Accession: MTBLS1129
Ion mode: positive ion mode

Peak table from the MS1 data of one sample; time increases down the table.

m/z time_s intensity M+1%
465.235 461 3.8e4 19
740.554 461 3.3e4 51
319.194 461 3.3e4 17
744.588 461 2.9e4 35
732.552 461 2.5e4 -
794.588 461 2.4e4 31
175.147 461 1.7e4 11
565.312 461 1.7e4 28
790.559 461 1.6e4 37
161.132 461 1.5e4 -
343.285 461 1.4e4 41
723.494 461 1.4e4 -
792.583 461 1.3e4 -
614.451 461 1.2e4 28
193.159 461 1.2e4 -
802.535 461 1.2e4 -
718.571 461 1.1e4 50
147.116 461 1.1e4 -
149.132 461 1.1e4 -
666.480 461 1.1e4 33
163.148 461 1.1e4 -
816.579 461 9.9e3 -
179.141 461 9.8e3 -
395.349 461 9.6e3 26
437.193 461 9.6e3 -
133.100 461 9.5e3 -
848.537 461 9.2e3 35
360.220 461 8.1e3 -
543.476 461 7.9e3 35
263.530 461 7.6e3 -
119.085 461 7.0e3 -
105.070 461 6.9e3 -
303.218 461 6.6e3 -
165.127 461 6.5e3 -
91.054 461 5.8e3 -
491.247 461 5.5e3 -
325.212 462 4.4e4 16
834.592 462 3.0e4 -
583.323 462 3.0e4 25
828.548 462 2.9e4 39
335.165 462 2.3e4 22
443.252 462 2.0e4 -
854.560 462 1.6e4 39
536.371 462 1.6e4 -
393.198 462 1.4e4 18
707.376 462 1.2e4 -
830.560 462 1.1e4 -
403.282 462 1.0e4 -
207.172 462 1.0e4 -
700.486 462 9.6e3 -
724.512 462 9.5e3 -
836.608 462 8.6e3 -
764.541 462 8.6e3 36
341.161 462 7.5e3 -
793.556 462 6.6e3 -
546.350 462 6.0e3 -
406.264 462 5.9e3 -
798.540 462 1.9e4 -
835.663 462 1.3e4 -
876.568 462 1.1e4 39
639.385 462 1.1e4 39
558.354 462 8.9e3 -
824.550 462 6.3e3 -
850.550 462 3.4e4 37
600.402 462 6.7e3 -
461.186 462 6.2e3 -
645.297 462 9.9e3 -
538.348 462 6.6e3 -
537.339 463 2.6e4 -
623.315 464 4.4e4 26
353.265 464 1.0e4 -
415.236 464 7.1e3 24
538.343 464 6.8e3 -
185.115 465 9.0e3 -
492.345 467 1.5e4 -
369.336 467 1.1e4 25
665.465 467 7.0e3 -
533.343 467 1.4e4 -
554.320 467 1.3e4 23
210.127 468 1.2e4 -
538.482 468 1.2e4 27
584.474 468 5.8e3 30
104.106 468 9.1e3 -
356.314 468 8.5e3 -
387.182 469 1.2e4 24
375.228 469 3.4e4 19
762.593 469 1.8e4 -
339.290 469 3.6e4 20
357.299 469 2.3e4 -
540.444 469 7.0e3 31
379.282 470 1.9e4 20
265.253 470 1.6e4 20
247.241 470 6.6e3 -
580.335 470 1.7e4 -
518.360 470 1.4e4 22
395.350 470 1.1e4 28
536.607 470 7.4e3 -
515.310 470 6.4e3 -
494.317 470 8.4e3 -
496.418 470 5.5e3 34
